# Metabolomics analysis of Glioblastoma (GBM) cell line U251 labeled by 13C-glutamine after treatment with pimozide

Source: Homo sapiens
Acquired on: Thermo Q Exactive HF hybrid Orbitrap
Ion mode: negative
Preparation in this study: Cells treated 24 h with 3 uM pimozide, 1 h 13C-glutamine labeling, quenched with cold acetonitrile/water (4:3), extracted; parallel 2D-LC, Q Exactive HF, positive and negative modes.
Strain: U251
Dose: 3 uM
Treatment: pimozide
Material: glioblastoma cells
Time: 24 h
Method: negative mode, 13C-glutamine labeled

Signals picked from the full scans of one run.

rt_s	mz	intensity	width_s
272	194.103	1.1e6	8
272	91.004	8.8e5	291
272	129.019	3.1e5	7
272	101.941	2.1e5	12
272	142.929	2.1e5	12
272	98.939	3.2e5	12
272	116.921	3.1e5	13
272	145.924	4.4e5	12
272	189.921	2.1e5	11
273	161.046	1.5e6	7
273	305.044	2.2e5	5
274	475.005	1.8e5	3
275	130.059	2.3e5	10
276	245.968	6.0e5	4
276	804.577	2.8e5	4
276	157.012	1.1e6	5
276	100.961	8.0e5	6
276	144.960	2.6e5	5
276	115.021	2.1e5	4
276	187.042	1.5e6	3
276	187.097	2.1e5	5
276	261.059	1.7e5	5
276	155.952	1.2e6	5
276	241.973	1.1e6	5
276	188.949	1.1e6	5
276	201.038	1.1e6	3
276	173.963	5.2e5	5
276	219.033	4.5e5	4
276	186.045	3.6e5	3
276	199.978	2.0e5	5
277	92.034	3.3e5	5
277	162.839	2.1e5	16
277	160.842	2.1e5	17
277	231.967	1.9e5	4
277	193.816	2.6e5	9
278	125.873	3.2e5	7
278	201.802	4.7e5	10
278	213.889	4.8e5	7
278	127.870	1.9e5	7
279	215.010	3.8e5	302
279	97.931	4.6e5	9
279	621.179	3.2e5	34
279	100.926	1.0e6	9
279	101.924	2.8e5	9
279	145.931	2.5e5	11
279	215.886	3.0e5	7
280	611.145	6.8e5	34
280	201.957	4.6e5	6
280	171.947	1.7e6	6
280	128.960	2.1e5	24
280	144.067	1.9e5	7
280	86.008	1.9e5	18
280	172.947	1.8e5	6
281	176.039	6.8e5	3
281	255.822	1.1e6	7
281	257.819	9.9e5	7
281	218.067	8.2e5	6
281	259.816	3.5e5	6
281	249.942	2.7e5	11
281	145.924	3.4e5	4
282	118.924	7.5e5	3
282	101.941	1.7e5	4
282	98.939	2.6e5	5
282	101.934	5.7e5	5
282	235.926	5.4e5	20
282	142.929	1.7e5	4
283	357.061	4.4e5	1
283	269.082	1.8e5	1
284	154.015	6.2e5	1
284	227.129	3.5e5	1
284	423.009	2.7e5	1
284	236.979	2.1e5	1
284	278.973	1.8e5	1
284	455.015	1.7e5	1
284	173.082	1.1e6	2
284	356.999	7.6e5	2
284	339.008	4.8e5	2
284	373.012	4.3e5	1
284	374.988	4.1e5	1
284	391.002	3.9e5	1
284	336.992	3.8e5	1
284	254.049	3.3e5	1
284	268.985	3.0e5	1
284	300.992	2.6e5	2
284	405.020	2.3e5	1
284	316.986	2.2e5	2
284	408.990	1.9e5	1
284	440.996	1.8e5	1
284	161.082	1.8e5	2
284	376.983	1.8e5	1
284	332.998	1.7e5	2
284	260.982	1.7e5	1
284	218.988	5.8e5	1
284	341.005	5.2e5	1
284	326.989	4.3e5	1
284	324.992	4.2e5	2
284	250.995	3.8e5	1
284	88.040	3.0e5	2
284	389.007	2.4e5	2
284	355.022	2.3e5	1
284	304.986	2.2e5	1
284	321.017	2.1e5	2
284	262.993	2.0e5	1
284	342.982	2.0e5	1
284	283.001	1.9e5	2
284	354.981	1.8e5	2
284	238.981	1.8e5	1
284	292.986	1.8e5	1
284	333.019	1.7e5	2
284	105.960	1.1e6	1
284	276.992	8.3e5	1
284	308.998	7.6e5	1
284	291.007	7.5e5	1
284	112.006	6.9e5	1
284	307.001	4.1e5	2
284	323.014	3.6e5	1
284	274.995	3.4e5	1
284	319.002	3.2e5	2
284	293.179	3.1e5	1
284	351.010	3.0e5	2
284	273.016	3.0e5	1
284	368.999	3.0e5	2
284	294.983	2.9e5	1
284	201.077	2.9e5	2
284	185.082	2.7e5	1
284	207.066	2.7e5	1
284	224.997	2.5e5	1
284	289.011	2.5e5	2
284	573.271	2.5e5	1
284	242.989	2.4e5	1
284	245.002	2.3e5	1
284	212.996	2.1e5	1
284	401.007	2.1e5	2
284	230.987	2.1e5	1
284	139.002	2.1e5	1
284	298.995	2.0e5	2
284	233.004	2.0e5	1
284	206.989	1.8e5	2
284	301.011	1.8e5	2
284	264.993	1.8e5	2
284	371.018	1.7e5	1
284	215.092	1.7e5	2
284	265.147	1.3e6	1
284	259.001	1.0e6	1
284	244.985	6.6e5	1
284	115.076	6.3e5	1
284	257.139	6.2e5	1
284	325.184	6.0e5	1
284	180.990	5.8e5	1
284	241.010	5.3e5	1
284	162.999	4.4e5	1
284	168.990	4.3e5	1
284	311.168	3.7e5	1
284	192.989	3.7e5	1
284	200.998	3.1e5	1
284	94.995	2.7e5	2
284	257.005	2.5e5	2
284	286.996	2.5e5	2
284	217.108	2.2e5	2
284	339.200	2.2e5	1
284	142.992	2.1e5	1
284	269.004	1.9e5	2
284	137.024	1.9e5	1
284	334.997	1.7e5	5
284	194.989	1.3e6	1
284	226.995	1.2e6	1
284	212.979	2.4e5	1
284	128.997	1.8e5	1
284	182.010	1.7e5	1
284	130.993	1.3e6	1
284	209.004	6.9e5	1
284	254.989	2.0e5	2
284	531.008	1.7e5	2
285	162.982	1.7e6	1
285	171.066	1.2e6	1
285	118.993	7.6e5	1
285	187.061	2.6e5	3
285	463.026	2.4e5	2
285	449.007	2.2e5	2
285	127.077	2.0e5	1
285	513.019	2.0e5	2
285	495.032	1.7e5	1
285	499.002	1.7e5	2
285	176.998	1.4e6	1
285	147.066	3.5e5	2
285	170.988	2.6e5	2
285	481.013	2.4e5	1
285	501.022	2.0e5	1
285	445.034	1.8e5	1
285	413.028	1.8e5	2
285	416.999	1.8e5	2
285	183.066	3.2e5	1
285	404.999	1.8e5	2
285	399.011	2.5e5	2
285	431.018	2.4e5	2
285	367.003	2.2e5	5
285	203.092	2.0e5	2
285	92.996	8.0e5	1
285	222.983	4.2e5	1
285	173.046	3.1e5	4
285	317.006	2.0e5	4
285	387.012	1.8e5	3
285	189.077	2.6e5	3
285	381.021	2.1e5	3
285	152.997	2.1e5	2
285	179.035	2.7e5	1
285	87.045	1.9e5	1
286	144.992	1.7e6	1
286	175.061	3.5e5	1
286	137.011	2.3e5	2
286	249.032	1.7e5	1
286	148.007	4.4e5	2
286	342.087	4.1e5	1
286	210.986	2.1e5	2
287	255.822	3.0e5	2
287	226.978	2.4e5	1
287	306.026	6.3e5	1
287	209.095	3.4e5	1
287	352.875	2.2e5	2
287	385.074	2.2e5	1
287	354.872	2.1e5	1
287	158.046	2.0e5	2
287	316.898	1.8e5	2
288	291.959	4.0e5	2
288	114.056	5.4e5	2
288	364.102	3.5e5	1
288	378.118	1.8e5	1
288	349.013	2.9e5	5
288	355.003	1.8e5	2
288	286.090	1.2e6	2
288	303.082	7.3e5	5
288	287.011	2.1e5	2
288	155.874	1.7e5	2
288	133.051	1.5e6	2
288	88.040	8.7e5	2
288	277.086	6.5e5	2
288	204.993	4.7e5	2
288	267.009	4.2e5	3
288	331.022	2.6e5	3
288	210.958	2.2e5	2
288	146.082	1.4e6	2
288	160.062	6.3e5	2
288	273.030	5.5e5	2
288	285.000	4.3e5	4
288	334.023	4.3e5	2
288	316.034	4.1e5	2
288	536.130	1.9e5	1
288	459.195	9.1e5	2
288	352.161	4.6e5	2
289	317.022	1.0e6	2
289	226.994	3.4e5	2
289	316.081	3.0e5	2
289	330.101	2.6e5	2
289	301.026	3.4e5	3
289	344.965	2.5e5	3
289	191.056	2.4e5	1
289	380.942	6.7e5	3
289	346.112	3.6e5	2
289	337.002	2.9e5	2
289	382.939	2.2e5	3
289	129.019	8.5e5	2
289	352.998	4.1e5	3
289	299.016	2.7e5	3
289	235.003	2.3e5	7
289	223.003	1.8e5	3
289	363.026	6.5e5	3
289	342.967	3.9e5	3
289	201.802	2.4e5	7
289	199.805	1.1e6	6
289	616.162	9.2e5	34
289	378.945	7.0e5	3
289	135.895	2.7e5	15
289	612.147	1.8e5	18
290	136.892	7.6e5	13
290	285.126	4.8e5	1
290	234.044	5.4e5	2
290	231.044	1.7e5	2
291	101.941	1.9e5	14
291	145.924	3.5e5	16
291	568.361	2.9e5	2
291	71.014	2.9e5	2
291	98.939	2.4e5	17
291	101.934	5.3e5	17
291	566.346	2.3e5	2
291	116.921	2.5e5	17
292	272.980	2.4e5	2
292	189.921	1.8e5	17
292	118.924	1.3e6	17
292	540.330	5.0e5	2
293	161.914	2.2e5	6
293	137.011	4.2e5	2
293	181.051	5.6e5	2
293	153.869	4.6e5	27
294	155.866	3.2e5	27
294	251.059	2.1e5	2
294	220.958	4.8e5	2
294	315.083	1.9e5	2
294	252.087	1.1e6	2
294	216.944	5.4e5	2
294	120.029	2.4e5	2
294	76.039	2.4e5	2
294	73.029	4.3e5	2
295	126.936	8.3e5	2
295	128.933	5.2e5	2
295	145.992	4.3e5	3
295	82.946	1.9e5	2
295	171.947	1.8e5	5
295	207.013	2.0e5	2
295	215.937	1.8e5	2
295	509.288	3.7e5	3
295	100.926	3.1e5	16
296	126.905	5.1e5	2
296	128.010	4.9e5	4
296	483.272	1.9e5	3
297	261.070	3.3e5	3
298	124.991	8.7e5	2
298	213.880	4.6e5	14
298	215.876	2.0e5	11
298	96.960	2.0e5	2
298	175.025	5.2e5	6
298	160.007	2.2e5	3
298	252.064	1.7e5	2
299	216.088	1.7e6	2
299	144.030	3.0e5	2
299	315.833	2.0e5	11
299	279.083	1.8e5	2
299	204.088	1.0e6	3
299	254.990	1.9e5	4
299	203.002	1.1e6	2
299	82.954	9.4e5	2
299	84.951	3.4e5	2
299	177.040	8.1e5	3
300	285.910	2.6e5	3
300	99.045	4.9e5	3
300	260.970	4.0e5	3
300	157.931	3.5e5	3
300	243.968	2.9e5	3
300	215.973	2.6e5	4
302	251.059	5.5e5	3
302	94.995	3.1e5	13
302	177.903	2.1e5	11
302	129.039	3.1e5	4
302	201.040	2.6e5	4
302	297.887	2.1e5	4
302	290.873	2.0e5	4
303	293.894	6.7e5	4
303	185.007	3.3e5	12
303	227.960	2.4e5	4
303	288.877	2.1e5	4
303	232.977	7.7e5	4
303	295.890	6.4e5	4
303	132.049	5.8e5	4
303	131.045	3.9e5	4
303	202.997	3.5e5	8
303	251.951	3.4e5	4
303	480.309	2.9e5	2
303	353.905	2.7e5	4
303	153.001	2.2e5	8
304	478.293	2.0e5	2
304	259.816	8.1e5	15
304	169.834	1.9e5	11
304	258.818	1.7e5	15
305	256.822	1.8e5	14
306	209.041	2.7e5	3
306	236.060	5.4e5	4
306	299.055	3.2e5	3
307	160.062	1.5e6	3
307	222.830	4.2e5	3
307	178.018	2.4e5	8
307	249.849	2.1e5	2
307	161.914	1.7e6	2
307	129.976	3.5e5	3
307	247.891	3.1e5	2
307	205.073	3.1e5	2
307	221.874	2.4e5	2
307	223.872	1.8e5	2
308	241.899	1.8e6	2
308	146.966	1.6e6	3
308	224.827	3.9e5	3
308	210.007	2.6e5	4
308	162.914	2.1e5	2
308	287.984	5.6e5	3
308	214.880	8.6e5	3
308	216.877	3.2e5	3
308	282.841	2.5e5	4
308	103.004	1.6e6	2
308	284.838	1.7e5	4
309	187.861	2.9e5	5
309	189.858	1.9e5	2
309	173.046	1.7e5	2
310	87.009	1.6e6	5
310	305.045	1.7e5	22
311	265.083	2.5e5	4
311	292.070	2.7e5	2
311	347.103	2.1e5	23
311	319.089	1.8e5	2
312	258.818	2.3e5	7
312	253.827	2.1e5	7
312	203.056	1.9e5	9
312	175.025	7.9e5	15
